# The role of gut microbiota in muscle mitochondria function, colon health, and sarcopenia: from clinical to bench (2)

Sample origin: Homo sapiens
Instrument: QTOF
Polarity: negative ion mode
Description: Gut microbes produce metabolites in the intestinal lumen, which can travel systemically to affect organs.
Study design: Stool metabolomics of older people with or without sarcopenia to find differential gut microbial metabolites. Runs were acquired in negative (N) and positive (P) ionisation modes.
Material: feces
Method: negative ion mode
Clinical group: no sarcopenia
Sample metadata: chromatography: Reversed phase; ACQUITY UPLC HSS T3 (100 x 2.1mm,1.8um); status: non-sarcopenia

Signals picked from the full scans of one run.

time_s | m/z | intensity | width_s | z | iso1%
771 | 248.845 | 6.3e2 | 23 | - | -
771 | 503.702 | 5.0e2 | 20 | - | -
771 | 287.831 | 4.7e2 | 25 | - | -
771 | 212.901 | 3.9e2 | 29 | - | -
771 | 135.915 | 3.2e2 | 13 | - | -
772 | 271.836 | 3.1e2 | 11 | - | -
772 | 87.926 | 4.0e2 | 4 | - | -
773 | 226.824 | 3.6e2 | 30 | - | -
773 | 249.842 | 4.1e2 | 4 | - | -
773 | 167.904 | 3.6e2 | 11 | - | -
773 | 265.918 | 2.7e2 | 9 | - | -
774 | 405.827 | 3.3e2 | 18 | - | -
774 | 203.857 | 4.3e2 | 49 | - | -
774 | 118.942 | 3.3e2 | 4 | - | -
775 | 983.990 | 3.2e2 | 9 | - | -
776 | 238.886 | 5.5e2 | 10 | - | -
778 | 180.831 | 4.4e2 | 55 | - | -
779 | 200.945 | 3.6e2 | 28 | - | -
780 | 172.881 | 4.1e2 | 28 | - | -
780 | 189.858 | 3.2e2 | 8 | - | -
780 | 277.217 | 2.7e2 | 9 | - | -
781 | 249.841 | 3.6e2 | 8 | - | -
781 | 223.822 | 3.6e2 | 3 | - | -
781 | 981.015 | 3.2e2 | 13 | - | -
783 | 514.891 | 3.2e2 | 5 | - | -
783 | 275.824 | 2.6e2 | 3 | - | -
784 | 195.906 | 3.3e2 | 3 | - | -
785 | 305.797 | 5.3e2 | 50 | - | -
785 | 157.863 | 3.2e2 | 5 | - | -
785 | 87.926 | 2.9e2 | 14 | - | -
785 | 238.889 | 4.3e2 | 4 | - | -
786 | 277.217 | 2.9e2 | 4 | - | -
789 | 221.825 | 5.8e2 | 10 | - | -
789 | 273.827 | 3.1e2 | 8 | - | -
791 | 283.263 | 3.0e2 | 3 | - | -
791 | 257.819 | 3.7e2 | 15 | - | -
792 | 168.913 | 3.0e2 | 9 | - | -
794 | 139.873 | 2.7e2 | 5 | - | -
795 | 204.864 | 3.3e2 | 2 | - | -
795 | 226.824 | 3.4e2 | 3 | - | -
